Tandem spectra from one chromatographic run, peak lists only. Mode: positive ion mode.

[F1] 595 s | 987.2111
(81.030 124)
(83.086 110)
(117.092 334)
(175.130 279)
(185.131 110)
(233.177 183)
(242.283 176)
(292.299 127)
(313.205 131)
(337.103 324)
(561.370 121)
(562.351 114)
(622.420 127)
(677.451 131)
(679.461 134)
(730.942 131)
(737.495 117)
(740.499 124)
(795.565 148)
(853.606 141)
(854.599 110)
(855.623 127)
(902.132 110)
(902.615 251)
(936.602 141)
(937.646 134)
(982.661 117)
(983.173 148)
(983.453 117)
(984.212 121)
(984.703 217)
(987.205 999)

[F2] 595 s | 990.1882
(87.045 28)
(99.082 42)
(117.090 38)
(157.123 29)
(175.131 30)
(176.131 17)
(235.175 18)
(255.172 23)
(331.213 24)
(338.104 21)
(365.136 31)
(366.145 17)
(389.251 33)
(505.338 22)
(563.372 25)
(619.393 34)
(621.437 17)
(795.541 20)
(853.574 38)
(902.104 20)
(903.134 20)
(911.643 20)
(960.680 18)
(961.668 27)
(969.664 20)
(985.728 23)
(986.201 54)
(986.686 47)
(986.737 20)
(987.217 142)
(987.287 21)
(987.702 115)
(988.212 60)
(988.498 28)
(988.675 242)
(990.192 999)

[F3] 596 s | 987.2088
(81.032 344)
(87.044 254)
(99.079 223)
(117.091 305)
(186.108 216)
(206.144 280)
(233.174 509)
(337.106 515)
(365.120 305)
(389.253 235)
(447.293 331)
(677.449 337)
(679.462 528)
(680.467 235)
(687.650 223)
(737.471 242)
(795.550 643)
(796.551 293)
(853.569 331)
(877.951 216)
(880.897 210)
(901.593 229)
(902.104 356)
(903.110 274)
(912.636 286)
(918.284 216)
(966.149 299)
(969.633 229)
(970.685 261)
(983.713 382)
(984.166 305)
(985.200 325)
(987.199 999)

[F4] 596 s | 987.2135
(87.041 70)
(117.092 306)
(175.135 91)
(233.174 94)
(291.220 74)
(314.278 65)
(325.277 63)
(337.114 102)
(387.231 60)
(389.243 89)
(447.301 117)
(487.321 73)
(505.347 86)
(561.362 71)
(563.384 251)
(621.439 71)
(677.452 78)
(679.461 144)
(737.504 151)
(738.501 70)
(795.545 63)
(880.651 71)
(911.632 81)
(928.071 62)
(966.168 108)
(966.679 70)
(982.994 84)
(984.608 84)
(984.737 172)
(985.024 74)
(985.205 121)
(987.208 999)

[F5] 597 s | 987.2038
(80.951 95)
(87.045 141)
(99.078 104)
(117.089 195)
(175.130 113)
(291.216 120)
(313.199 95)
(337.102 301)
(371.240 104)
(389.262 206)
(447.295 109)
(448.316 81)
(487.328 88)
(505.304 82)
(546.366 79)
(563.380 186)
(621.425 120)
(622.422 97)
(677.451 91)
(679.454 251)
(680.457 134)
(735.498 97)
(737.506 347)
(793.539 77)
(795.535 122)
(853.601 122)
(854.595 116)
(902.654 84)
(903.123 79)
(911.622 134)
(951.250 77)
(965.662 166)
(966.159 77)
(969.661 247)
(984.725 158)
(987.206 999)

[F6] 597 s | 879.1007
(115.078 132)
(157.122 105)
(194.057 58)
(313.193 47)
(314.990 48)
(342.254 52)
(409.270 53)
(438.287 85)
(447.288 58)
(496.335 65)
(525.888 50)
(612.903 57)
(775.546 48)
(786.533 45)
(791.890 47)
(846.823 48)
(853.576 109)
(856.103 128)
(857.073 52)
(874.576 79)
(874.661 76)
(875.127 80)
(875.267 66)
(875.575 88)
(875.625 62)
(876.118 220)
(876.617 202)
(876.661 124)
(877.133 154)
(877.319 45)
(879.104 999)

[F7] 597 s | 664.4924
(81.030 394)
(101.095 273)
(117.090 999)
(159.138 270)
(175.135 348)
(186.124 591)
(215.139 381)
(233.177 389)
(244.168 416)
(267.177 413)
(273.183 489)
(305.872 635)
(371.240 338)
(380.247 386)
(389.248 510)
(409.270 259)
(438.290 537)
(447.296 670)
(505.349 294)
(525.350 262)
(563.371 513)
(621.413 324)
(661.438 267)

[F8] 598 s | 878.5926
(175.130 45)
(206.105 38)
(258.158 40)
(325.213 42)
(337.104 90)
(342.913 38)
(371.241 36)
(496.325 40)
(535.283 38)
(563.354 45)
(594.288 49)
(621.419 47)
(621.447 43)
(679.460 44)
(690.475 39)
(698.987 40)
(737.503 87)
(783.554 51)
(792.036 41)
(808.509 47)
(834.577 73)
(853.591 38)
(855.572 69)
(856.091 151)
(857.583 53)
(873.829 36)
(874.566 98)
(874.616 72)
(875.089 36)
(875.613 71)
(875.671 50)
(876.120 301)
(876.619 347)
(876.938 49)
(878.596 999)

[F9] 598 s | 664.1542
(81.032 444)
(87.044 531)
(117.091 999)
(157.122 383)
(175.134 490)
(186.122 604)
(215.144 558)
(244.165 487)
(247.831 565)
(248.165 337)
(267.176 279)
(305.874 271)
(306.209 335)
(371.235 395)
(380.245 315)
(389.250 512)
(409.271 293)
(447.289 405)
(467.299 315)
(496.327 521)
(505.333 303)
(525.351 269)
(563.375 352)
(621.423 354)
(660.121 289)
(660.455 289)

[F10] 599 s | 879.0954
(101.074 44)
(112.151 43)
(157.123 63)
(175.133 65)
(190.905 40)
(276.170 59)
(313.203 46)
(326.885 40)
(337.109 59)
(371.234 53)
(380.755 46)
(389.245 67)
(447.289 46)
(526.265 51)
(560.521 48)
(563.372 55)
(612.399 54)
(640.426 46)
(783.871 64)
(793.021 45)
(822.113 45)
(827.560 47)
(855.582 107)
(856.084 123)
(856.593 54)
(870.390 44)
(874.608 51)
(875.106 55)
(875.619 48)
(875.673 51)
(876.118 282)
(876.610 218)
(876.929 53)
(877.115 124)
(877.354 60)
(879.095 999)

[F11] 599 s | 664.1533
(81.030 438)
(87.044 335)
(99.079 291)
(117.091 999)
(175.133 708)
(186.124 691)
(215.146 261)
(233.175 462)
(244.168 502)
(247.833 342)
(267.177 674)
(273.185 401)
(305.872 331)
(325.219 403)
(371.239 259)
(380.244 420)
(380.750 251)
(389.253 601)
(409.266 417)
(438.288 592)
(438.792 375)
(447.292 521)
(467.306 394)
(505.333 386)
(525.356 308)
(554.360 259)
(563.371 691)
(621.414 695)
(661.452 403)

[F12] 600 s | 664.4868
(81.030 379)
(87.044 449)
(99.079 389)
(115.076 464)
(117.090 700)
(157.100 366)
(175.133 550)
(186.122 407)
(215.145 503)
(233.173 415)
(247.831 950)
(267.173 643)
(273.183 369)
(305.868 657)
(306.209 439)
(313.201 490)
(325.220 454)
(331.203 392)
(351.225 506)
(389.260 560)
(409.266 651)
(438.291 550)
(447.295 999)
(496.830 397)
(505.329 615)
(563.385 485)
(621.426 693)
(622.420 485)
(661.458 394)

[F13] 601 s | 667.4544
(81.032 17)
(87.043 22)
(99.080 26)
(101.097 24)
(117.090 32)
(157.122 15)
(175.133 27)
(186.123 46)
(215.144 23)
(247.831 22)
(267.178 28)
(305.872 30)
(306.209 16)
(380.246 18)
(380.746 15)
(389.254 23)
(409.264 22)
(438.290 17)
(447.297 29)
(467.312 19)
(467.814 15)
(496.330 15)
(505.338 26)
(563.375 20)
(621.420 23)
(665.117 16)
(665.461 23)
(665.805 53)
(667.457 999)

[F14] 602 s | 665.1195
(87.044 561)
(101.097 444)
(115.077 543)
(117.091 794)
(175.134 470)
(186.126 626)
(215.146 561)
(233.175 458)
(247.833 799)
(267.179 605)
(302.208 433)
(305.873 847)
(313.200 419)
(325.220 681)
(389.251 806)
(409.269 587)
(409.774 444)
(438.787 587)
(447.295 808)
(467.316 513)
(496.330 428)
(505.339 999)
(525.354 564)
(563.376 686)
(621.417 626)

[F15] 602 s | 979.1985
(81.030 252)
(87.045 999)
(99.080 230)
(100.084 191)
(101.098 313)
(115.077 380)
(117.090 450)
(145.092 182)
(157.121 246)
(175.132 421)
(186.125 262)
(203.110 195)
(229.139 201)
(233.179 428)
(244.167 348)
(273.187 207)
(302.207 584)
(331.233 249)
(337.109 233)
(389.255 243)
(447.302 562)
(476.830 220)
(502.885 220)
(505.342 271)
(505.372 204)
(563.373 211)
(621.420 278)
(679.467 348)
(680.468 185)
(735.491 182)
(737.497 348)
(738.505 233)
(795.547 434)
(851.595 239)
(912.614 204)
(975.659 204)

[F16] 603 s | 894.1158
(81.031 204)
(107.969 114)
(115.074 109)
(177.120 88)
(337.102 169)
(353.921 116)
(539.248 134)
(581.421 88)
(612.908 109)
(719.492 181)
(728.496 102)
(737.512 81)
(794.027 118)
(802.204 88)
(815.038 167)
(841.578 146)
(841.621 111)
(841.913 269)
(842.254 123)
(842.534 137)
(842.583 174)
(864.200 77)
(889.672 102)
(889.938 121)
(890.971 125)
(891.141 169)
(891.637 454)
(891.764 100)
(892.142 190)
(894.118 999)

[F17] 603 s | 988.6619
(87.043 107)
(99.082 26)
(117.090 22)
(157.125 22)
(175.134 26)
(233.178 25)
(331.226 20)
(371.240 19)
(389.249 25)
(447.297 24)
(476.328 20)
(505.335 50)
(563.378 35)
(564.380 29)
(621.419 33)
(679.462 48)
(737.506 54)
(738.509 20)
(795.542 57)
(853.596 34)
(911.643 22)
(965.659 113)
(966.153 46)
(966.657 53)
(967.170 23)
(967.673 19)
(969.669 28)
(970.670 21)
(978.697 22)
(984.734 31)
(985.175 19)
(985.230 25)
(985.738 21)
(986.186 234)
(986.693 353)
(988.663 999)

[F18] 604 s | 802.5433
(81.031 123)
(87.043 132)
(99.082 105)
(101.098 79)
(103.075 58)
(200.134 80)
(261.166 62)
(273.189 80)
(296.141 73)
(315.206 62)
(336.209 70)
(417.246 67)
(526.210 58)
(533.334 67)
(621.402 68)
(637.499 59)
(685.169 68)
(783.536 90)
(783.877 204)
(784.512 58)
(799.548 98)
(799.583 99)
(799.702 62)
(799.748 67)
(799.905 95)
(800.028 70)
(800.558 326)
(800.887 490)
(802.544 999)

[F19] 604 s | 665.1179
(87.044 410)
(99.080 503)
(117.091 861)
(157.119 419)
(175.131 364)
(186.123 555)
(215.146 521)
(233.179 327)
(244.170 391)
(247.828 641)
(267.177 343)
(273.179 283)
(286.863 329)
(302.208 347)
(305.871 577)
(325.217 410)
(380.747 277)
(389.255 692)
(409.272 347)
(409.768 430)
(438.291 562)
(447.291 999)
(467.308 555)
(467.812 426)
(496.336 316)
(505.334 557)
(563.375 389)
(621.426 685)
(660.137 325)
(663.468 288)

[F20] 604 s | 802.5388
(81.030 54)
(87.043 130)
(99.083 67)
(101.095 56)
(158.030 47)
(203.131 94)
(229.146 56)
(287.188 76)
(337.104 63)
(368.255 48)
(668.135 68)
(783.884 80)
(787.215 95)
(797.633 66)
(798.559 58)
(798.895 59)
(799.560 158)
(799.641 53)
(799.779 61)
(800.024 82)
(800.557 272)
(800.630 65)
(800.881 250)
(802.539 999)

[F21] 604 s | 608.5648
(85.103 257)
(87.045 301)
(90.978 220)
(99.078 228)
(135.116 257)
(139.154 264)
(158.959 213)
(169.117 198)
(176.134 228)
(222.984 213)
(247.245 470)
(258.168 323)
(265.255 279)
(275.882 184)
(283.274 228)
(290.974 250)
(291.126 184)
(297.134 206)
(303.238 279)
(308.304 264)
(311.291 999)
(312.296 925)
(313.293 360)
(333.274 588)
(365.138 529)
(371.738 250)
(438.252 257)
(440.235 235)
(572.908 191)
(591.575 279)
(601.424 198)
(605.442 353)
(606.389 309)
(606.646 301)
(606.919 235)

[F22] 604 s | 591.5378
(81.033 110)
(95.085 96)
(97.099 103)
(126.101 82)
(128.952 82)
(131.029 82)
(163.147 113)
(181.027 96)
(191.183 116)
(205.195 113)
(205.875 130)
(212.059 82)
(223.020 110)
(223.220 137)
(230.106 106)
(258.950 89)
(263.244 120)
(265.250 103)
(266.258 99)
(266.804 137)
(284.264 82)
(308.299 82)
(310.317 137)
(311.296 742)
(312.296 298)
(327.325 82)
(524.300 110)
(578.378 96)
(588.386 175)
(588.552 999)
(588.829 89)
(588.923 92)
(589.347 373)
(589.392 407)
(589.481 120)
(589.560 280)

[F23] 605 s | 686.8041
(117.092 74)
(171.097 74)
(175.137 158)
(233.176 70)
(285.851 114)
(305.870 107)
(346.858 72)
(350.229 91)
(371.255 97)
(389.254 124)
(401.234 72)
(446.277 133)
(487.275 74)
(574.905 78)
(661.885 78)
(666.755 95)
(667.454 207)
(667.783 295)
(668.489 110)
(683.434 76)
(684.483 293)
(684.947 70)
(685.149 156)
(686.795 999)

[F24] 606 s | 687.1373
(87.043 101)
(117.089 123)
(186.124 121)
(243.153 61)
(266.834 75)
(273.188 61)
(286.186 75)
(313.200 87)
(335.219 62)
(373.254 102)
(405.729 64)
(445.278 64)
(505.339 88)
(525.356 99)
(667.392 78)
(667.451 102)
(667.737 101)
(667.790 395)
(668.134 140)
(683.939 85)
(684.440 95)
(685.162 172)
(685.358 104)
(685.432 895)
(687.135 999)

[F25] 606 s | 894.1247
(99.081 109)
(117.087 122)
(157.122 102)
(175.133 176)
(197.087 79)
(197.124 84)
(215.166 99)
(237.162 81)
(287.684 75)
(289.880 75)
(337.107 183)
(530.193 79)
(550.433 72)
(612.921 72)
(615.252 86)
(646.952 72)
(815.036 75)
(815.562 86)
(837.524 95)
(841.616 88)
(841.935 156)
(842.249 138)
(853.579 138)
(853.635 86)
(858.792 75)
(883.079 106)
(889.624 124)
(889.920 81)
(890.639 77)
(891.140 122)
(891.304 86)
(891.658 262)
(892.146 122)
(894.130 999)

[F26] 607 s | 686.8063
(87.047 54)
(99.079 107)
(117.090 152)
(118.093 73)
(158.134 53)
(175.133 64)
(211.138 58)
(247.826 84)
(267.176 88)
(299.234 64)
(437.772 71)
(447.300 57)
(505.316 64)
(561.349 78)
(621.425 76)
(639.088 57)
(667.460 207)
(667.786 54)
(668.119 98)
(684.477 111)
(684.804 67)
(685.136 70)
(685.288 73)
(686.802 999)

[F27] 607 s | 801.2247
(87.043 684)
(115.078 468)
(229.143 729)
(233.175 567)
(258.161 477)
(407.329 414)
(422.252 414)
(554.373 801)
(580.900 585)
(582.391 621)
(765.510 414)
(787.201 468)
(797.584 576)
(797.814 459)
(798.576 963)
(798.908 603)
(799.241 612)
(799.578 738)
(799.635 999)
(801.217 954)

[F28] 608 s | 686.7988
(81.031 30)
(99.082 105)
(117.090 108)
(157.121 32)
(175.130 73)
(186.125 62)
(228.812 47)
(233.179 39)
(273.188 42)
(325.217 52)
(337.101 51)
(380.259 56)
(408.263 30)
(467.299 40)
(496.323 35)
(563.367 38)
(565.754 30)
(667.789 54)
(668.126 64)
(668.469 63)
(679.467 56)
(681.568 32)
(683.337 36)
(683.450 46)
(684.466 33)
(684.510 39)
(684.805 72)
(685.151 86)
(686.804 999)

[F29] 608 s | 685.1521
(81.013 432)
(81.031 567)
(117.093 608)
(175.135 464)
(186.079 515)
(215.150 597)
(243.158 556)
(244.162 999)
(255.153 443)
(302.210 947)
(331.210 515)
(338.110 711)
(339.097 669)
(366.130 535)
(380.256 412)
(399.043 412)
(467.308 546)
(554.382 752)
(561.365 556)
(562.338 412)
(679.474 402)
(680.448 453)
(681.708 464)
(683.446 721)
(683.562 443)

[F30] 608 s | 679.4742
(337.105 442)
(338.109 101)
(365.136 999)
(366.140 228)
(367.145 43)
(631.388 21)
(676.457 29)
(676.784 30)
(677.407 168)

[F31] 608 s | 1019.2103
(87.043 90)
(117.088 45)
(118.095 57)
(140.956 47)
(233.999 53)
(337.099 148)
(345.197 55)
(372.245 47)
(399.745 53)
(438.399 59)
(512.883 48)
(592.405 48)
(600.050 55)
(685.597 50)
(702.561 50)
(809.982 57)
(884.851 55)
(910.663 60)
(915.043 47)
(931.119 124)
(931.642 95)
(957.605 57)
(960.142 53)
(989.711 86)
(990.084 52)
(990.178 66)
(994.678 72)
(995.154 79)
(1015.206 55)
(1015.366 60)
(1015.698 109)
(1016.227 148)
(1016.743 160)
(1017.599 52)
(1017.689 937)
(1019.211 999)

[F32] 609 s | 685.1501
(81.031 425)
(99.082 327)
(115.074 296)
(117.091 542)
(186.122 394)
(190.905 246)
(214.140 273)
(215.146 408)
(244.162 363)
(273.191 251)
(305.868 712)
(365.136 314)
(366.134 515)
(438.298 237)
(447.299 367)
(545.388 349)
(621.423 260)
(667.460 385)
(679.479 282)
(682.415 260)
(683.456 425)
(685.150 999)

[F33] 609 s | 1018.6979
(87.043 67)
(115.072 52)
(117.088 61)
(118.093 66)
(158.962 43)
(175.136 47)
(184.815 46)
(184.999 56)
(229.143 58)
(400.257 47)
(509.820 43)
(621.422 44)
(737.509 44)
(795.554 122)
(852.532 58)
(855.891 46)
(899.924 43)
(900.618 47)
(915.601 46)
(939.537 46)
(988.664 137)
(989.683 58)
(990.156 55)
(990.209 76)
(991.186 61)
(1013.049 47)
(1014.036 44)
(1015.160 55)
(1015.209 104)
(1015.701 273)
(1015.781 47)
(1016.066 52)
(1016.232 384)
(1016.662 66)
(1016.727 178)
(1018.702 999)

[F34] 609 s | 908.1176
(97.066 81)
(117.093 97)
(166.128 108)
(211.101 78)
(229.140 90)
(243.047 74)
(331.231 92)
(337.105 157)
(380.246 76)
(447.283 99)
(487.364 97)
(496.823 81)
(763.021 81)
(763.834 83)
(783.867 106)
(804.077 76)
(821.556 83)
(854.604 102)
(860.579 78)
(863.571 132)
(866.572 81)
(874.605 122)
(882.290 85)
(884.615 108)
(885.125 99)
(903.604 145)
(904.620 106)
(904.637 115)
(904.929 118)
(905.125 254)
(905.185 138)
(905.373 111)
(905.476 118)
(905.638 415)
(906.150 187)
(908.124 999)

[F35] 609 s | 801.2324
(87.044 999)
(200.120 163)
(203.126 311)
(258.159 253)
(276.844 232)
(385.234 163)
(400.771 159)
(429.299 159)
(487.333 170)
(496.333 214)
(510.328 235)
(539.845 163)
(553.360 206)
(554.374 185)
(554.877 156)
(619.400 203)
(679.455 203)
(787.578 199)
(797.142 174)
(797.590 163)
(797.877 177)
(799.555 568)
(799.637 250)
(801.223 626)

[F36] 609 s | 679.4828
(337.104 448)
(338.109 123)
(339.115 21)
(365.136 999)
(366.140 244)
(367.142 28)
(676.454 38)
(676.782 34)
(677.416 104)

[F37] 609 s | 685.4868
(87.044 741)
(99.081 543)
(117.090 941)
(157.121 344)
(186.123 430)
(200.122 375)
(215.147 407)
(233.175 642)
(234.175 271)
(247.827 298)
(273.187 999)
(285.855 307)
(295.859 384)
(305.870 732)
(306.207 289)
(313.194 303)
(325.222 836)
(331.215 362)
(337.107 339)
(467.314 262)
(487.320 289)
(679.477 750)

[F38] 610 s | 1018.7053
(117.089 42)
(327.222 23)
(331.735 26)
(337.111 50)
(355.189 23)
(389.257 34)
(417.253 23)
(422.256 43)
(445.281 30)
(485.317 29)
(563.378 26)
(621.375 24)
(621.430 26)
(631.488 23)
(678.968 28)
(728.379 35)
(802.542 26)
(843.546 39)
(888.028 28)
(934.670 25)
(937.137 23)
(938.321 33)
(949.400 26)
(989.196 35)
(989.691 32)
(990.192 45)
(994.697 51)
(995.689 27)
(996.192 29)
(1011.943 26)
(1014.726 39)
(1015.205 144)
(1015.728 93)
(1016.225 176)
(1016.744 80)
(1018.707 999)

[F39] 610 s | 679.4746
(81.033 21)
(117.092 23)
(215.146 24)
(286.856 25)
(313.197 21)
(337.104 504)
(338.106 90)
(365.136 999)
(366.139 193)
(367.146 39)
(447.301 21)
(631.397 28)
(675.958 26)
(676.458 43)
(676.783 35)
(677.123 35)
(677.414 136)

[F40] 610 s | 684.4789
(81.030 512)
(117.091 999)
(175.132 482)
(186.126 614)
(233.169 585)
(247.834 346)
(267.178 404)
(286.856 429)
(313.199 575)
(331.230 351)
(338.113 331)
(363.925 429)
(365.135 717)
(366.139 784)
(367.142 434)
(383.257 453)
(389.256 366)
(403.253 317)
(439.291 507)
(447.295 443)
(563.375 385)
(621.433 424)
(622.426 327)
(680.157 424)
(680.960 453)
(681.230 312)

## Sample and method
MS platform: maXis
Run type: blank
Dataset: Danone fermentation study
